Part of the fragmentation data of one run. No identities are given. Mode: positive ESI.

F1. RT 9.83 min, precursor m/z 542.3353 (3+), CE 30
strong (>30%): 133.0859 177.1121
medium (5-30%): 124.0806 129.0545 131.0703 147.0652 155.0995 175.0961 199.1251 221.1384 229.6522 243.1520 251.6646 265.1646 524.9807 525.3159 530.6577 530.9906

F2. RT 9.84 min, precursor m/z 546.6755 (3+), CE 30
strong (>30%): 133.0859 177.1122 221.1387
medium (5-30%): 117.0911 124.0806 131.0702 134.0893 155.0992 175.0965 199.1254 207.6385 221.6405 229.6521 243.1516 251.6647 265.1645 273.6784 283.1754

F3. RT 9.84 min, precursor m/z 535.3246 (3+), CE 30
strong (>30%): 133.0859 177.1122
medium (5-30%): 117.0910 124.0807 131.0702 146.0939 155.0991 164.1044 168.1071 199.1254 199.6273 221.1387 243.1520 265.1646 283.1756
weak (<5%): 134.0895 175.0966 239.1497

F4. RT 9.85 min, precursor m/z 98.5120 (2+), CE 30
strong (>30%): 81.0702
medium (5-30%): 50.1070 53.0392 53.4557 55.0550 57.9354 68.8834 70.0657 71.0499 72.9377 79.0546 87.0043 90.9479 113.9640 116.9950 121.2045 126.8524 131.9748

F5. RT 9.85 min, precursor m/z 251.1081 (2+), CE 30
strong (>30%): 67.8567 88.0395 98.9843
medium (5-30%): 59.0497 97.4228 110.0364 123.0805 193.0502 369.1569 378.1547 475.8116
weak (<5%): 89.0601 132.7178 143.0870 143.7327 166.8480 329.7669 372.3079

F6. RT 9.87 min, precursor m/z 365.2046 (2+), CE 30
strong (>30%): 89.0598 110.0363 251.1203
medium (5-30%): 67.8765 88.0232 110.5379 133.0859 149.0230 176.0759 193.0495 195.1233 229.1076 237.0761 251.6228 281.1026 325.1284 348.1790 369.1555

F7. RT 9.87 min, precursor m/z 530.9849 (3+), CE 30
strong (>30%): 133.0860 177.1124
medium (5-30%): 117.0912 124.0807 129.0547 131.0704 146.0942 153.0842 155.0992 164.1045 168.1070 175.0967 191.0917 199.1254 221.1387 243.1521 265.1651 283.1759

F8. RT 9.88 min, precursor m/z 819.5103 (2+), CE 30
strong (>30%): 133.0860 177.1123 810.9990 819.5123
medium (5-30%): 113.0598 117.0912 124.0808 131.0705 134.0894 199.1256 207.6386 221.1389 229.6521 243.1512 251.6650 273.6784 811.4993 811.9995

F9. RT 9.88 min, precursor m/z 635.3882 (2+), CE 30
strong (>30%): 89.0598 133.0860 635.3914
medium (5-30%): 102.0677 117.0912 131.0705 177.1123 205.1073 221.1390 229.6521 243.1525 251.6655 265.6636 273.6775 612.8801 613.3849 626.8782 627.3811

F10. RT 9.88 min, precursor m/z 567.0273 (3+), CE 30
strong (>30%): 133.0860 177.1123 221.1388
medium (5-30%): 124.0807 131.0705 155.0992 199.1254 207.6389 229.6520 243.1518 251.6647 265.1642 273.6782 283.1752 285.5157 555.6757 561.3535 561.6875

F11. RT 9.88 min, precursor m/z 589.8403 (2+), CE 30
strong (>30%): 87.0442 89.0598 103.0390 133.0860
medium (5-30%): 102.0678 113.0599 117.0549 117.0910 131.0703 147.0650 175.0965 177.1124 199.1256 205.1074 221.1387 243.1518
weak (<5%): 103.0754 228.1280

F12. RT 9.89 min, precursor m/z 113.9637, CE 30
strong (>30%): 67.8348 67.8388 97.4228
medium (5-30%): 52.2462 63.7719

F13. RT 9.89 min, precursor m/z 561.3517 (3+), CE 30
strong (>30%): 133.0859 177.1121
medium (5-30%): 117.0909 124.0807 131.0704 155.0989 199.1255 207.6389 221.1387 229.6520 243.1517 251.6645 265.1648 273.6780 283.1747 819.5125 820.0146
weak (<5%): 295.6918

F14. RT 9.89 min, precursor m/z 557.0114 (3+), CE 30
strong (>30%): 133.0859 177.1122
medium (5-30%): 117.0910 124.0805 129.0547 131.0703 146.0939 147.0652 155.0992 175.0966 191.0917 199.1251 221.1385 243.1523 251.6655 265.1644 545.3348 545.6659

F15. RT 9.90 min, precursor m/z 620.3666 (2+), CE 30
strong (>30%): 87.0442 89.0598 103.0390 133.0859 620.3675
medium (5-30%): 117.0912 131.0704 147.0652 177.1122 191.0912 205.1071 221.1396 237.0761 243.6492 265.6620 597.8557 602.8495 603.3546

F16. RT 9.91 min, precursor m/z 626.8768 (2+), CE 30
strong (>30%): 89.0598 133.0859 177.1123
medium (5-30%): 87.0442 102.0675 117.0546 117.0910 131.0703 199.1252 205.1073 221.1386 229.6527 243.1518 243.6493 251.6646
weak (<5%): 175.0967 207.6392 265.6619

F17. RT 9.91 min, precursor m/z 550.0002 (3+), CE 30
strong (>30%): 133.0859 177.1123 199.1253 221.1387
medium (5-30%): 117.0912 124.0806 131.0704 146.0938 155.0992 164.1046 168.1074 175.0964 177.6140 243.1524 283.1752
weak (<5%): 134.0894 221.6406 265.1653

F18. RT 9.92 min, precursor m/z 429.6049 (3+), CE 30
strong (>30%): 89.0598 133.0860 177.1123
medium (5-30%): 102.0677 117.0547 124.0807 131.0708 134.0891 155.0991 199.1255 205.1078 221.1389 229.6523 243.1513 265.1658 408.9239 409.2564 635.3826

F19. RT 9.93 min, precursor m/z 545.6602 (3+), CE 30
strong (>30%): 133.0859 177.1122 221.1387
medium (5-30%): 117.0909 124.0806 129.0546 131.0703 134.0891 146.0937 153.0835 155.0992 175.0961 199.1254 229.6516 243.1517 251.6651 265.1648 529.3622

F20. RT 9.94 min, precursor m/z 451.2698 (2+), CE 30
strong (>30%): 73.0289 89.0598
medium (5-30%): 87.0441 110.0713 133.0859 156.0771 177.1122 406.2482 406.3062 414.7614 451.2689
weak (<5%): 74.0321 80.0548 117.0545 205.1066 221.1376 406.7478 415.2635

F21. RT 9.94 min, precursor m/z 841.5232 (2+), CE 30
strong (>30%): 133.0860 177.1123 833.0114 833.5119 841.5252
medium (5-30%): 117.0910 124.0809 131.0706 175.0968 199.1261 221.1389 229.6520 243.1519 251.6651 265.1657 273.6773 283.1756 834.0145

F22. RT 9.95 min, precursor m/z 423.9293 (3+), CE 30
strong (>30%): 89.0599 133.0860 177.1126
medium (5-30%): 97.4248 102.0675 117.0548 124.0803 131.0707 149.0237 155.0991 193.0490 194.0533 199.1253 205.1064 221.1389 243.1516
weak (<5%): 146.0943 283.1752

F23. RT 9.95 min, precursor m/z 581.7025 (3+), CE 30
strong (>30%): 133.0860 177.1123 221.1389
medium (5-30%): 124.0808 131.0704 146.0940 155.0994 199.1254 207.6387 229.6522 243.1515 251.6649 265.1648 273.6779 283.1759 570.3499 576.0289 576.3620

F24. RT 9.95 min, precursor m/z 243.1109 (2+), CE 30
strong (>30%): 58.9957 69.0705 86.9901 88.0395 105.0006
medium (5-30%): 55.0550 57.0706 67.0548 71.0861 81.0702 95.0854 97.0109 108.5459 123.0262 135.0264 190.0688 236.0743 346.1830

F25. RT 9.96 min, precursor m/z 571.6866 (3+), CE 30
strong (>30%): 133.0860 177.1123
medium (5-30%): 124.0808 129.0548 131.0704 134.0892 147.0654 155.0995 175.0967 191.0915 199.1254 221.1389 229.6521 243.1518 251.6656 554.3334 560.0078 560.3423

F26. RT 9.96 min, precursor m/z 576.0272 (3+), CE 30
strong (>30%): 133.0859 177.1122 221.1387
medium (5-30%): 124.0807 131.0703 146.0939 155.0991 199.1254 207.6384 221.6401 229.6518 243.1514 251.6646 265.1651 273.6782 283.1754 353.2162
weak (<5%): 327.2008

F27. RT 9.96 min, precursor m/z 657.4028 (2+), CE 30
strong (>30%): 133.0859 177.1120 657.4044
medium (5-30%): 102.0675 117.0909 124.0812 131.0703 205.1074 221.1385 229.6513 243.6501 251.6651 265.6625 273.6789 634.8936 635.3899 648.8914 649.3898

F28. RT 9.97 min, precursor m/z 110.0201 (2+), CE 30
strong (>30%): 67.9147 67.9186 97.4250
medium (5-30%): 51.4601 54.3803 82.9499 99.0089 121.9770 207.7791

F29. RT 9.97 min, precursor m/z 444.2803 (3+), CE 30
strong (>30%): 133.0859 177.1123
medium (5-30%): 102.0676 117.0913 124.0807 131.0700 146.0933 193.0491 199.1254 205.1077 221.1387 229.6520 243.1522 243.6519 265.1661 423.5978 423.9328 547.3350

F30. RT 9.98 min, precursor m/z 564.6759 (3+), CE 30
strong (>30%): 133.0860 177.1123
medium (5-30%): 117.0910 124.0807 131.0703 146.0939 155.0992 164.1046 168.1071 199.1254 221.1388 243.1519 265.1649 283.1758
weak (<5%): 134.0894 175.0969 177.6140 221.6403

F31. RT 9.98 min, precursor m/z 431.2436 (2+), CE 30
strong (>30%): 89.0598 149.0235 193.0497 237.0760
medium (5-30%): 87.0442 133.0860 177.1124 194.0532 281.1022 635.3850 652.4118
weak (<5%): 73.0290 110.0364 221.1386 238.0788 591.3599 608.3866 653.4125

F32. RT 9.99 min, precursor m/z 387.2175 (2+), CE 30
strong (>30%): 89.0598 110.0363 273.1335
medium (5-30%): 88.0232 110.5381 133.0860 176.0757 193.0495 195.1226 237.0757 251.1203 273.6357 281.1021 295.1471 325.1288 369.1548 370.1941 413.1811

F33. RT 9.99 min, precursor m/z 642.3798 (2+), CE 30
strong (>30%): 89.0599 103.0390 133.0860 642.3808
medium (5-30%): 117.0911 131.0704 147.0655 175.0968 177.1124 191.0919 205.1071 221.1386 243.6503 265.6634 619.8724 624.8637 625.3627 633.8704

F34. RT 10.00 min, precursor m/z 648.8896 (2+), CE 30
strong (>30%): 133.0860 177.1123
medium (5-30%): 102.0677 117.0546 117.0910 131.0705 161.0813 199.1254 205.1075 207.6387 221.1388 229.6521 243.1515 243.6496 251.6650 265.6628 283.1747
weak (<5%): 90.0630

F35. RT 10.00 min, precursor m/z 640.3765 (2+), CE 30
strong (>30%): 89.0599 133.0860 177.1123
medium (5-30%): 102.0677 117.0911 124.0807 131.0704 155.0992 199.1253 205.1074 221.1388 243.1518 265.1647 283.1749
weak (<5%): 146.0934 164.1045 175.0972 239.1484

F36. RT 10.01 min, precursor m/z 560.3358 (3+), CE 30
strong (>30%): 133.0860 177.1123 221.1387
medium (5-30%): 117.0911 124.0809 129.0547 131.0705 146.0940 147.0655 155.0992 175.0968 199.1255 229.6522 235.1171 243.1517 251.6645 265.1648 283.1760

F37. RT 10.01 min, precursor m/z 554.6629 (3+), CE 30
strong (>30%): 133.0860 177.1123
medium (5-30%): 117.0910 124.0808 129.0546 131.0704 134.0895 146.0938 155.0993 164.1048 168.1072 175.0968 199.1254 221.1386 243.1517 265.1651 283.1754
weak (<5%): 206.1150

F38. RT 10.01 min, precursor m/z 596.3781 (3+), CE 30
strong (>30%): 133.0860 177.1123
medium (5-30%): 124.0807 131.0704 155.0992 199.1255 207.6394 221.1388 229.6521 243.1519 251.6647 270.8394 273.6783 585.0299 590.7033 591.0375 591.3710 596.3788

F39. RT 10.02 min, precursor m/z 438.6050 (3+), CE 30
strong (>30%): 133.0860 177.1124
medium (5-30%): 102.0677 117.0548 117.0914 124.0807 131.0705 146.0938 155.0995 193.0498 199.1253 205.1072 221.1391 243.1518 265.1647 283.1758
weak (<5%): 175.0967 229.6524

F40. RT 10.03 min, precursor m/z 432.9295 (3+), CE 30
strong (>30%): 133.0860 177.1123 193.0497 237.0761
medium (5-30%): 97.4267 102.0676 117.0547 124.0809 149.0234 155.0989 194.0530 199.1253 221.1393 238.0794 239.0816 283.1764 613.3365 657.3698

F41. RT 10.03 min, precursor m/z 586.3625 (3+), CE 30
strong (>30%): 133.0860 177.1123
medium (5-30%): 124.0808 129.0547 131.0704 147.0654 155.0993 175.0966 191.0916 199.1253 221.1388 229.6522 243.1517 251.6647 569.0081 574.6852 575.0188 586.3649

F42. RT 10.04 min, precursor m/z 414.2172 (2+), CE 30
strong (>30%): 89.0598 133.0860 149.0235 193.0497 237.0760
medium (5-30%): 67.8067 87.0442 88.0231 110.0364 177.1122 194.0533 238.0791
weak (<5%): 73.0291 80.0549 90.0631 131.0705 221.1389 281.1033

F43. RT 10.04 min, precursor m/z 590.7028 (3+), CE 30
strong (>30%): 133.0860 177.1123
medium (5-30%): 124.0808 131.0704 134.0894 146.0939 155.0993 175.0969 199.1255 207.6389 221.1388 221.6407 229.6523 243.1517 251.6649 265.1652 273.6780 283.1757

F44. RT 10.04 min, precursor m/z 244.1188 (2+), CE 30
strong (>30%): 58.9957 67.8154 69.0703 73.0289 86.9901 88.0396 105.0006 142.0266
medium (5-30%): 55.0187 55.0551 57.0706 62.9907 67.0550 67.8195 81.0703 97.4269 191.0816 235.6057

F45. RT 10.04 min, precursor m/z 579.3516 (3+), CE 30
strong (>30%): 133.0860 177.1123 221.1388
medium (5-30%): 124.0807 131.0703 146.0939 155.0992 164.1046 168.1071 175.0968 199.1255 199.6273 243.1517 283.1756
weak (<5%): 134.0894 177.6139 221.6405 265.1649

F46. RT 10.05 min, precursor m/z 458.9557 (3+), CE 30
strong (>30%): 133.0860 177.1122
medium (5-30%): 102.0676 117.0912 124.0808 131.0706 155.0989 199.1256 205.1075 221.1389 229.6515 237.0762 243.1521 243.6514 265.1646 265.6637 438.2728 591.3597

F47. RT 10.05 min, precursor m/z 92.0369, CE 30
strong (>30%): 52.0190 67.9763 89.0020
medium (5-30%): 67.9724

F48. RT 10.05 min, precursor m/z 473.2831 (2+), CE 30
strong (>30%): 73.0289 89.0598
medium (5-30%): 87.0442 133.0860 177.1123 205.1070 428.2623 436.7758 473.2834
weak (<5%): 68.0284 74.0323 80.0547 117.0544 221.1390 229.6521 428.7628 437.2759 450.7729

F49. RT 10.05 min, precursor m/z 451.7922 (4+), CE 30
strong (>30%): 133.0860 156.0771 177.1124 221.1385 406.3068
medium (5-30%): 146.0939 155.0990 168.1068 199.1253 207.6389 229.6516 243.1516 251.6644 265.1652 273.6785 283.1765 408.3230 443.5291

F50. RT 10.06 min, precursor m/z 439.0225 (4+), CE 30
strong (>30%): 133.0860 177.1123
medium (5-30%): 124.0808 131.0705 134.0890 146.0940 155.0993 164.1046 168.1074 193.0492 199.1253 221.1387 221.6406 243.1518 265.1651 283.1749
weak (<5%): 178.1165 199.6266

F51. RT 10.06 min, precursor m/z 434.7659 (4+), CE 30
strong (>30%): 133.0860 177.1123
medium (5-30%): 124.0807 131.0703 134.0894 146.0940 155.0992 164.1048 168.1070 199.1254 221.1387 243.1515 283.1755
weak (<5%): 124.5825 178.1158 199.6276 239.1492 371.2289

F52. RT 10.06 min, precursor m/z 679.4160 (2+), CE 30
strong (>30%): 133.0860 177.1123 679.4173
medium (5-30%): 102.0676 117.0547 117.0911 131.0704 205.1072 221.1389 229.6522 243.1519 243.6494 251.6654 265.6629 273.6781 656.9068 670.9042 671.4066

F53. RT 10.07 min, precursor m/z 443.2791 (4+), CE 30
strong (>30%): 133.0860 177.1123 221.1389
medium (5-30%): 124.0807 131.0703 134.0893 146.0941 155.0992 164.1046 168.1072 199.1256 207.6389 221.6404 229.6526 243.1515 251.6652 265.1638 283.1759

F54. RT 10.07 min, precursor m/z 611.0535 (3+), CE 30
strong (>30%): 133.0860 177.1124
medium (5-30%): 131.0704 155.0991 199.1256 221.1387 229.6522 243.1519 251.6648 265.1651 273.6779 599.7006 600.0385 605.3790 605.7119 606.0465 611.0535 753.4712

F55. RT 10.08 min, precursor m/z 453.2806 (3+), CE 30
strong (>30%): 133.0860 193.0497 237.0761
medium (5-30%): 102.0676 124.0809 149.0236 177.1123 194.0531 199.1254 221.1387 238.0800 243.1517 635.3853 652.4119 679.4119 696.4375
weak (<5%): 110.0364 131.0704

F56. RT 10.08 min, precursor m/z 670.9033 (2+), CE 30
strong (>30%): 133.0860 177.1123
medium (5-30%): 102.0674 117.0546 117.0911 131.0706 161.0805 199.1260 205.1076 207.6385 221.1387 229.6519 243.1524 243.6493 249.1338 251.6651 265.6635 273.6786

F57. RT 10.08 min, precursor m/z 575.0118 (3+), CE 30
strong (>30%): 133.0859 177.1122 221.1387
medium (5-30%): 124.0807 129.0546 131.0703 146.0940 147.0655 155.0990 175.0967 191.0913 199.1252 228.1279 229.6520 243.1517 265.1644 283.1747
weak (<5%): 251.6656

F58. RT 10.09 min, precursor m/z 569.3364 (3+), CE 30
strong (>30%): 133.0860 177.1123
medium (5-30%): 124.0807 129.0546 131.0704 146.0941 155.0993 164.1047 168.1069 175.0966 199.1254 221.1388 235.1181 243.1522 265.1654 283.1759
weak (<5%): 147.0650 228.1280

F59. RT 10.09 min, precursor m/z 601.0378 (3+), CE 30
strong (>30%): 133.0860 177.1123
medium (5-30%): 124.0808 131.0703 147.0653 155.0991 175.0968 191.0916 199.1257 221.1388 229.6525 243.1520 251.6653 583.6851 589.3588 589.6927 590.0265 601.0386

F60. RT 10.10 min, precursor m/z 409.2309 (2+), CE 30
strong (>30%): 89.0598 110.0363 295.1465
medium (5-30%): 88.0231 110.5380 133.0859 193.0493 237.0765 251.1203 273.1333 281.1019 295.6478 303.6599 317.1599 325.1280 369.1546 392.2038 413.1804

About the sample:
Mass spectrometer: Thermo Scientific Q Exactive Plus
